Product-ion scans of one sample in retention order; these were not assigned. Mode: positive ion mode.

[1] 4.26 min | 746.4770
79.007/0.02
86.052/0.09
91.009/0.03
93.025/0.01
97.061/0.02
105.029/0.02
121.064/0.03
133.066/0.03
135.080/0.03
137.096/0.01
146.948/0.77
147.952/0.02
164.961/0.07
184.045/0.98
185.048/0.02
237.199/0.03
307.204/0.02
309.229/0.02
311.241/0.05
433.167/0.08
434.171/0.02
470.256/0.02
476.312/0.02
541.423/0.33
542.428/0.11
543.428/0.02
563.404/1.00
564.407/0.41
565.413/0.10
566.409/0.02
687.400/0.54
688.404/0.19
689.410/0.02
743.476/0.26
744.479/0.15
746.477/0.50

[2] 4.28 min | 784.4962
79.008/0.02
81.024/0.03
91.010/0.07
93.027/0.04
95.043/0.05
105.029/0.07
107.045/0.04
109.061/0.03
117.032/0.06
119.047/0.08
121.063/0.05
129.032/0.03
131.049/0.11
133.065/0.06
135.082/0.04
143.052/0.03
145.068/0.09
147.084/0.05
157.070/0.03
159.086/0.09
161.101/0.03
169.072/0.02
171.086/0.04
173.103/0.04
184.045/0.04
185.105/0.03
201.138/0.10
267.192/0.03
328.250/0.12
329.252/0.02
359.247/0.50
360.250/0.12
413.261/0.03
643.473/1.00
644.477/0.49
645.480/0.12

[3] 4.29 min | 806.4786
91.009/0.02
93.027/0.02
117.030/0.02
119.047/0.02
120.928/0.22
131.050/0.03
138.942/0.02
145.069/0.02
145.963/0.02
147.085/0.02
159.082/0.02
163.978/0.52
164.980/0.02
181.991/0.03
184.046/0.45
185.048/0.07
186.051/0.04
201.138/0.02
359.249/0.09
360.252/0.02
461.202/0.13
462.203/0.02
479.212/0.03
607.291/0.02
643.473/0.16
644.475/0.07
665.456/1.00
666.459/0.45
667.464/0.13
668.465/0.02
683.465/0.06
763.436/0.29
764.440/0.15
765.442/0.03
803.532/0.02
806.479/0.34

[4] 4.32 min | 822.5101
86.052/0.07
91.010/0.01
107.043/0.01
117.033/0.02
124.963/0.02
133.065/0.02
146.948/0.53
147.083/0.01
147.950/0.01
161.101/0.02
164.961/0.07
173.106/0.01
184.045/0.35
186.047/0.01
201.139/0.01
333.236/0.03
359.244/0.02
435.178/0.01
461.199/0.03
462.205/0.01
487.218/0.02
498.295/0.02
617.458/0.12
618.459/0.08
619.475/0.02
639.438/1.00
640.370/0.01
640.442/0.52
641.447/0.10
642.446/0.03
763.435/0.41
764.440/0.22
765.441/0.05
766.437/0.01
819.527/0.02
822.512/0.38

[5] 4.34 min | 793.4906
96.987/0.01
184.045/0.09
185.014/0.01
185.048/0.01
243.062/0.01
307.211/0.02
308.215/0.01
469.273/0.01
491.257/0.20
492.261/0.07
493.259/0.01
543.290/0.08
544.293/0.03
545.294/0.01
793.490/1.00

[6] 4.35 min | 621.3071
248.961/0.02
289.926/0.04
329.945/0.03
331.939/0.07
333.935/0.03
351.947/0.05
393.961/0.09
395.958/0.02
413.967/0.04
415.964/0.07
455.982/0.07
460.219/0.04
461.227/0.05
462.226/0.02
475.988/0.12
477.984/0.23
478.980/0.02
533.251/0.04
540.002/0.62
541.009/0.06
545.253/0.11
546.255/0.03
547.270/0.02
558.013/0.19
559.022/0.03
561.286/0.32
562.286/0.13
563.278/0.04
573.247/0.03
593.272/0.07
594.280/0.02
602.021/0.03
605.278/0.08
606.277/0.04
619.265/0.03
621.307/1.00

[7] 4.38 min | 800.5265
86.052/0.09
87.055/0.01
93.027/0.01
95.043/0.02
109.061/0.01
121.062/0.01
124.962/0.03
131.049/0.01
133.065/0.01
146.948/0.66
147.950/0.01
164.961/0.05
184.045/0.89
185.048/0.05
309.227/0.08
310.232/0.02
413.257/0.11
414.258/0.02
437.199/0.05
438.203/0.01
474.288/0.01
496.275/0.01
524.310/0.01
593.455/0.18
594.458/0.09
595.463/0.02
615.438/1.00
616.441/0.49
617.444/0.11
618.444/0.02
739.434/0.48
740.437/0.25
741.439/0.06
742.443/0.01
798.510/0.52
800.521/0.11

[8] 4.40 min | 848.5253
86.051/0.06
119.047/0.01
121.061/0.01
131.050/0.02
146.948/0.41
159.085/0.01
164.962/0.04
184.045/0.05
359.245/0.05
487.217/0.06
488.220/0.02
524.313/0.02
546.291/0.01
643.475/0.10
644.476/0.05
645.478/0.01
665.455/1.00
666.459/0.46
667.461/0.11
668.461/0.02
789.450/0.44
790.455/0.19
791.460/0.05
792.457/0.01
848.526/0.42

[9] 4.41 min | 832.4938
95.042/0.02
119.047/0.02
120.928/0.22
124.963/0.02
131.049/0.02
133.065/0.01
138.942/0.02
145.067/0.01
145.965/0.02
163.977/0.46
164.980/0.02
181.990/0.03
184.045/0.64
185.048/0.18
186.051/0.09
385.262/0.06
386.266/0.02
461.198/0.06
479.214/0.03
487.215/0.08
669.488/0.18
670.492/0.07
671.498/0.01
691.471/1.00
692.475/0.55
693.478/0.13
694.479/0.02
709.480/0.06
710.489/0.03
789.450/0.34
790.453/0.17
791.455/0.04
828.548/0.02
829.556/0.02
830.565/0.02
832.494/0.39

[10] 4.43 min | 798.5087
86.052/0.08
95.043/0.01
146.948/0.61
147.954/0.01
164.962/0.04
184.045/0.28
185.047/0.02
309.227/0.05
437.199/0.05
438.201/0.01
474.293/0.01
487.214/0.01
496.273/0.01
524.309/0.01
593.457/0.17
594.457/0.07
595.465/0.02
615.438/1.00
616.441/0.44
617.445/0.09
618.450/0.01
739.434/0.42
740.438/0.22
741.440/0.05
795.506/0.03
796.508/0.02
798.509/0.52

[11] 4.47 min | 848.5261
81.023/0.02
86.052/0.07
105.029/0.02
119.048/0.02
129.034/0.01
131.049/0.02
145.067/0.02
146.948/0.42
147.082/0.01
147.952/0.02
164.961/0.03
184.045/0.08
201.138/0.02
255.099/0.01
359.247/0.04
465.237/0.01
487.214/0.03
488.222/0.02
505.271/0.01
524.311/0.03
546.287/0.01
643.471/0.08
644.474/0.05
645.474/0.01
665.456/1.00
666.460/0.45
667.467/0.11
668.470/0.02
789.230/0.01
789.454/0.42
790.455/0.25
791.460/0.07
792.492/0.02
793.489/0.01
845.530/0.01
848.525/0.38

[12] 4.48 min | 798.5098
86.052/0.04
124.963/0.02
146.948/0.24
164.961/0.02
184.045/1.00
185.049/0.03
309.227/0.02
437.200/0.02
493.273/0.01
593.457/0.06
594.459/0.02
615.438/0.40
616.442/0.17
617.446/0.04
739.434/0.17
740.439/0.08
741.442/0.02
795.507/0.10
796.510/0.07
798.510/0.19

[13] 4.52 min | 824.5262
86.052/0.05
119.048/0.01
124.963/0.02
146.948/0.44
164.961/0.04
184.045/1.00
185.049/0.04
335.245/0.04
463.216/0.04
522.291/0.01
524.311/0.01
619.472/0.12
620.474/0.04
621.474/0.01
641.455/0.66
642.458/0.30
643.461/0.07
644.464/0.01
765.452/0.29
766.453/0.14
767.458/0.05
821.601/0.10
822.605/0.07
824.525/0.32

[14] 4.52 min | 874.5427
86.052/0.06
93.026/0.01
117.032/0.01
119.047/0.01
131.049/0.01
146.948/0.34
159.083/0.01
164.962/0.03
385.262/0.03
386.270/0.01
487.216/0.03
513.235/0.04
514.239/0.01
669.489/0.09
670.495/0.06
671.493/0.01
691.472/1.00
692.476/0.49
693.478/0.12
694.485/0.02
815.468/0.47
816.472/0.26
817.477/0.06
818.483/0.01
874.543/0.49

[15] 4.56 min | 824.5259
86.051/0.07
124.962/0.02
146.948/0.34
164.962/0.04
184.045/1.00
185.049/0.06
335.246/0.03
463.215/0.02
464.219/0.01
487.210/0.01
619.473/0.08
620.477/0.05
641.455/0.60
642.458/0.26
643.467/0.06
765.451/0.25
766.454/0.13
767.458/0.04
821.522/0.01
821.605/0.01
822.519/0.01
824.526/0.28

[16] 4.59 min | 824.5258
86.051/0.05
124.962/0.02
146.948/0.25
164.962/0.03
184.045/1.00
185.047/0.05
335.241/0.02
463.220/0.02
487.214/0.01
619.474/0.08
620.478/0.04
641.455/0.49
642.459/0.23
643.462/0.05
745.482/0.02
765.449/0.21
766.458/0.10
767.451/0.02
821.602/0.01
822.608/0.02
824.525/0.23

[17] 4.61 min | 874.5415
86.052/0.07
91.011/0.01
107.046/0.01
119.047/0.02
131.049/0.02
133.063/0.02
145.066/0.01
146.948/0.32
147.084/0.01
159.087/0.01
164.961/0.05
184.043/0.02
201.138/0.01
285.226/0.01
385.259/0.02
386.265/0.01
487.215/0.02
513.236/0.05
514.237/0.02
521.454/0.01
524.311/0.01
572.307/0.01
593.276/0.02
594.275/0.02
669.490/0.08
670.491/0.05
691.473/1.00
692.475/0.47
693.478/0.14
694.483/0.02
815.468/0.41
816.470/0.22
817.471/0.07
818.481/0.02
871.589/0.01
874.541/0.38

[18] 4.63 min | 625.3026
462.235/0.01
463.208/0.12
464.211/0.04
475.207/0.07
476.214/0.02
477.219/0.02
477.984/0.02
478.228/0.01
490.231/0.07
491.203/0.19
492.209/0.08
493.208/0.02
501.219/0.02
502.226/0.01
507.231/0.01
518.229/0.05
519.232/0.03
522.256/0.05
523.264/0.04
540.003/0.04
541.015/0.01
550.256/0.03
551.263/0.71
552.265/0.27
553.268/0.05
558.013/0.01
565.276/0.01
578.250/0.35
579.253/0.13
580.258/0.03
593.274/0.12
594.278/0.06
595.287/0.01
622.029/0.29
623.033/0.08
625.302/1.00

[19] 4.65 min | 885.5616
123.041/0.03
184.047/0.14
311.134/0.02
311.242/0.32
312.247/0.06
351.165/0.02
397.175/0.02
405.130/0.02
415.181/0.02
529.250/0.02
531.243/0.05
547.472/0.06
548.472/0.04
549.243/0.04
550.261/0.03
561.238/0.03
591.262/0.07
593.278/0.03
605.224/0.03
607.237/0.02
608.259/0.08
609.270/0.52
610.277/0.10
611.265/0.02
631.323/0.03
657.344/0.09
658.346/0.04
723.493/0.04
882.614/0.03
883.533/0.03
883.608/0.03
883.768/0.02
885.560/1.00

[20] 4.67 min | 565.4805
69.021/0.01
81.024/0.04
83.040/0.03
93.026/0.03
95.043/0.06
97.023/0.02
97.059/0.03
107.045/0.04
109.061/0.04
111.077/0.02
121.063/0.08
123.080/0.04
135.082/0.07
137.097/0.03
139.077/0.02
149.098/0.03
150.103/0.01
153.095/0.01
163.117/0.03
184.045/0.02
219.187/0.07
220.190/0.01
237.199/0.10
238.203/0.02
282.262/0.04
283.265/0.01
299.290/0.02
310.293/0.03
311.243/1.00
312.246/0.23
313.254/0.03
473.431/0.03
474.436/0.01
547.470/0.15
548.473/0.05
565.483/0.04

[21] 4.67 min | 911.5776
311.243/0.02
312.245/0.01
365.102/0.01
495.285/0.01
548.467/0.01
591.256/0.01
593.275/0.01
657.347/0.11
658.352/0.04
659.354/0.01
749.520/0.02
750.529/0.01
909.562/0.01
909.665/0.01
911.578/1.00

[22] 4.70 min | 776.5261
86.051/0.03
124.962/0.02
146.948/0.17
164.960/0.02
184.045/1.00
185.048/0.06
439.217/0.01
461.197/0.01
569.456/0.07
570.455/0.03
591.438/0.26
592.442/0.13
593.444/0.02
715.434/0.13
716.438/0.06
717.443/0.02
773.502/0.01
774.510/0.13
776.521/0.05

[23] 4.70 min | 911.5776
124.050/0.01
137.024/0.01
146.947/0.01
184.047/0.01
309.185/0.01
309.225/0.01
310.232/0.01
311.239/0.01
312.247/0.01
365.109/0.01
405.127/0.01
493.273/0.01
549.478/0.01
575.273/0.01
591.251/0.01
592.259/0.01
593.276/0.01
641.461/0.01
655.333/0.04
656.338/0.02
657.343/0.04
658.350/0.01
659.366/0.01
749.527/0.03
750.531/0.01
766.448/0.01
824.523/0.01
908.614/0.01
909.577/0.01
909.653/0.02
911.576/1.00

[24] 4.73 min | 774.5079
86.051/0.06
124.962/0.02
135.081/0.02
146.948/0.30
161.100/0.02
164.962/0.04
184.045/1.00
185.048/0.06
237.202/0.01
311.243/0.04
439.216/0.02
461.196/0.02
498.296/0.01
569.455/0.12
570.458/0.05
571.462/0.01
591.437/0.50
592.269/0.01
592.440/0.20
593.284/0.01
593.446/0.03
715.433/0.29
716.438/0.13
717.442/0.03
771.510/0.03
772.508/0.02
774.507/0.31

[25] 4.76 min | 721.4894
86.051/0.02
90.996/0.01
95.041/0.01
124.964/0.01
184.045/0.96
185.051/0.01
285.229/0.02
309.227/0.03
311.237/0.01
439.191/0.03
469.272/0.09
470.277/0.03
471.281/0.01
493.272/0.20
494.275/0.06
495.264/0.08
496.265/0.03
551.324/0.10
552.330/0.05
607.389/0.07
608.391/0.02
663.453/0.04
664.458/0.02
685.433/0.04
721.489/1.00

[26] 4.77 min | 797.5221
86.052/0.04
95.041/0.01
109.061/0.01
119.047/0.01
124.962/0.01
132.101/0.01
135.080/0.01
146.948/0.36
164.962/0.04
184.045/0.58
185.049/0.01
237.199/0.01
309.227/0.01
311.244/0.06
312.243/0.02
439.214/0.02
473.302/0.01
495.287/0.20
496.291/0.06
497.295/0.01
543.290/0.08
544.287/0.01
593.275/0.01
593.460/0.01
595.473/0.11
596.473/0.04
615.435/0.03
616.440/0.01
617.453/0.63
618.457/0.18
619.464/0.02
739.432/0.02
741.450/0.30
742.454/0.09
743.459/0.01
797.522/1.00

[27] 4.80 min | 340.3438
83.039/0.04
102.049/0.05
117.029/0.03
128.072/0.03
179.036/0.03
179.109/0.03
209.055/0.11
223.067/0.04
279.100/0.03
340.345/1.00

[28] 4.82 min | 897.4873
184.046/0.01
299.242/0.01
305.192/0.03
306.199/0.01
311.244/0.01
459.212/0.01
515.239/0.01
533.256/0.01
534.246/0.01
561.258/0.01
575.257/0.01
592.268/0.02
593.273/0.08
594.275/0.05
595.292/0.01
605.241/0.01
607.289/0.01
621.275/0.01
649.307/0.01
650.306/0.01
657.349/0.01
667.320/0.02
668.313/0.01
717.489/0.01
809.469/0.01
837.466/0.07
838.465/0.04
839.467/0.01
866.471/0.01
878.499/0.01
879.504/0.01
880.506/0.01
897.486/1.00

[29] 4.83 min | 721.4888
86.052/0.03
95.043/0.02
105.028/0.03
117.017/0.02
123.003/0.02
123.079/0.02
124.964/0.04
175.119/0.02
181.055/0.02
184.045/1.00
237.198/0.03
285.225/0.02
309.228/0.05
311.243/0.17
393.252/0.02
413.201/0.03
439.207/0.04
440.206/0.03
493.273/0.05
494.281/0.02
495.264/0.10
496.263/0.06
545.451/0.03
547.467/0.03
548.477/0.03
551.328/0.12
552.326/0.05
583.467/0.02
607.389/0.11
608.397/0.07
609.392/0.02
663.453/0.07
664.464/0.03
685.436/0.06
719.524/0.02
721.496/0.16

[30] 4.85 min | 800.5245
86.052/0.08
95.042/0.01
121.063/0.02
131.049/0.01
133.066/0.01
135.082/0.01
146.948/0.72
147.952/0.02
164.961/0.06
184.045/0.39
185.048/0.02
201.136/0.01
237.197/0.02
311.242/0.09
312.246/0.02
439.215/0.05
440.220/0.01
476.306/0.01
487.216/0.02
498.289/0.01
524.309/0.01
595.472/0.22
596.474/0.08
597.476/0.02
615.436/0.01
617.454/1.00
618.457/0.42
619.459/0.09
620.463/0.01
741.450/0.52
742.454/0.23
743.457/0.06
800.525/0.59

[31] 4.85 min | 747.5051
84.984/0.01
86.051/0.02
124.963/0.03
146.950/0.04
184.045/0.77
309.226/0.01
310.229/0.01
311.242/0.01
471.290/0.01
473.299/0.01
493.273/0.15
494.273/0.04
495.287/0.12
496.291/0.03
543.437/0.02
565.415/0.04
566.430/0.02
689.414/0.02
745.433/0.01
747.505/1.00

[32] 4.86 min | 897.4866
184.046/0.03
305.961/0.01
459.206/0.01
533.253/0.03
534.256/0.01
561.245/0.01
575.257/0.01
591.280/0.01
592.269/0.01
593.273/0.07
594.277/0.03
595.282/0.01
607.289/0.01
621.271/0.02
622.277/0.01
623.252/0.01
625.262/0.01
649.296/0.01
667.309/0.02
717.484/0.01
757.424/0.01
800.535/0.01
809.472/0.01
837.465/0.06
838.467/0.02
839.471/0.02
841.481/0.01
865.528/0.01
866.458/0.01
877.486/0.01
879.508/0.01
883.536/0.01
884.545/0.01
894.489/0.01
895.527/0.01
897.486/1.00

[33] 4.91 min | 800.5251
86.052/0.08
121.063/0.01
131.050/0.01
135.082/0.01
146.948/0.69
147.952/0.01
164.962/0.07
184.045/0.33
185.050/0.02
201.137/0.01
237.199/0.01
311.244/0.08
312.247/0.02
439.217/0.05
440.222/0.01
476.312/0.02
487.218/0.02
498.292/0.01
524.308/0.01
593.271/0.01
595.472/0.18
596.475/0.08
597.477/0.02
615.442/0.01
617.454/1.00
618.458/0.41
619.461/0.09
620.464/0.02
741.450/0.50
742.454/0.23
743.455/0.06
744.462/0.01
800.526/0.62

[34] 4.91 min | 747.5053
86.052/0.01
93.025/0.01
127.004/0.01
135.081/0.01
145.018/0.01
146.947/0.01
184.046/0.24
307.211/0.01
313.259/0.01
469.279/0.01
491.257/0.19
492.259/0.05
493.267/0.01
497.306/0.08
498.307/0.02
565.417/0.02
566.433/0.01
689.415/0.01
747.506/1.00

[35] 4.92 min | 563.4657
79.007/0.05
81.024/0.05
93.026/0.06
95.042/0.18
107.046/0.12
109.061/0.09
119.047/0.09
121.064/0.23
123.081/0.05
124.049/0.08
131.051/0.08
135.046/0.06
135.081/0.32
145.068/0.05
147.085/0.07
149.100/0.30
159.084/0.08
161.102/0.04
163.119/0.06
173.102/0.14
205.134/0.07
215.155/0.45
216.158/0.10
233.166/0.25
234.172/0.06
239.216/0.10
251.182/0.04
282.267/0.12
289.195/0.05
307.211/0.31
308.214/0.13
310.297/0.16
313.259/1.00
314.263/0.19
561.393/0.14
561.439/0.05

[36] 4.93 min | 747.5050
84.984/0.02
85.054/0.01
86.052/0.03
123.077/0.02
124.962/0.04
133.066/0.01
137.021/0.01
146.949/0.11
149.099/0.01
184.045/0.86
194.977/0.02
237.202/0.01
238.089/0.01
307.203/0.01
308.218/0.01
314.258/0.01
325.259/0.01
339.280/0.01
409.213/0.02
491.259/0.21
492.260/0.06
493.272/0.01
497.304/0.11
498.309/0.03
543.439/0.02
544.441/0.02
545.449/0.01
565.423/0.04
566.422/0.03
567.442/0.04
568.434/0.01
689.422/0.03
690.420/0.03
691.432/0.01
744.549/0.01
747.505/1.00

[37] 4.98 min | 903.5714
86.053/0.02
184.045/0.03
494.262/0.02
503.240/0.13
504.248/0.05
505.243/0.02
521.255/0.07
522.246/0.03
537.245/0.18
538.185/0.02
538.252/0.33
539.255/0.11
540.262/0.02
565.243/0.37
566.247/0.11
567.250/0.03
581.273/0.11
582.275/0.04
593.241/0.03
606.246/0.04
607.254/0.22
608.256/0.09
609.249/0.03
624.257/0.11
625.265/1.00
626.270/0.43
627.273/0.11
799.562/0.04
800.565/0.04
816.546/0.02
885.559/0.26
886.558/0.13
887.569/0.05
901.559/0.03
901.634/0.03
903.571/0.73

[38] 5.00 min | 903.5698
503.240/0.15
504.245/0.06
520.252/0.02
521.249/0.13
522.258/0.02
537.246/0.15
538.253/0.35
539.255/0.10
540.267/0.02
547.236/0.02
565.241/0.41
566.248/0.11
567.240/0.02
580.262/0.02
581.274/0.11
582.276/0.04
593.274/0.02
606.252/0.04
607.253/0.17
608.260/0.07
623.254/0.02
624.261/0.11
625.266/1.00
626.268/0.35
627.273/0.11
800.567/0.04
816.571/0.03
817.561/0.02
883.549/0.04
884.533/0.02
885.557/0.28
886.561/0.16
887.562/0.05
900.504/0.02
901.530/0.02
903.570/0.81

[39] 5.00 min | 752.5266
86.053/0.02
88.068/0.01
124.963/0.02
146.948/0.12
164.960/0.02
184.045/1.00
185.048/0.06
186.049/0.01
437.196/0.01
545.455/0.04
546.456/0.03
567.436/0.10
568.440/0.04
569.445/0.02
691.433/0.06
692.435/0.03
749.517/0.07
750.516/0.11
752.524/0.05

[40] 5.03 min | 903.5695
493.255/0.01
494.265/0.02
503.238/0.13
504.240/0.04
521.251/0.08
522.254/0.03
537.245/0.19
538.253/0.39
539.257/0.12
540.260/0.02
547.228/0.02
565.241/0.36
566.246/0.15
567.248/0.03
581.274/0.12
582.276/0.05
593.273/0.03
606.247/0.04
607.254/0.18
608.258/0.07
609.263/0.02
624.257/0.09
625.266/1.00
626.268/0.42
627.272/0.07
628.273/0.02
799.558/0.04
800.558/0.02
885.557/0.25
886.562/0.16
887.566/0.05
888.572/0.01
899.501/0.03
900.505/0.09
901.506/0.05
903.569/0.79

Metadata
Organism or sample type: Pseudo-nitzschia multistriata
Acquired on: impact HD
Study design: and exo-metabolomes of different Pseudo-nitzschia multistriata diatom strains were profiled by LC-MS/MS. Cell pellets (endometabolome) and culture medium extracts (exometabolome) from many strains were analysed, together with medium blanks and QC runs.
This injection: material: cells (endometabolome)
Title: Pseudo-nitzschia multistriata
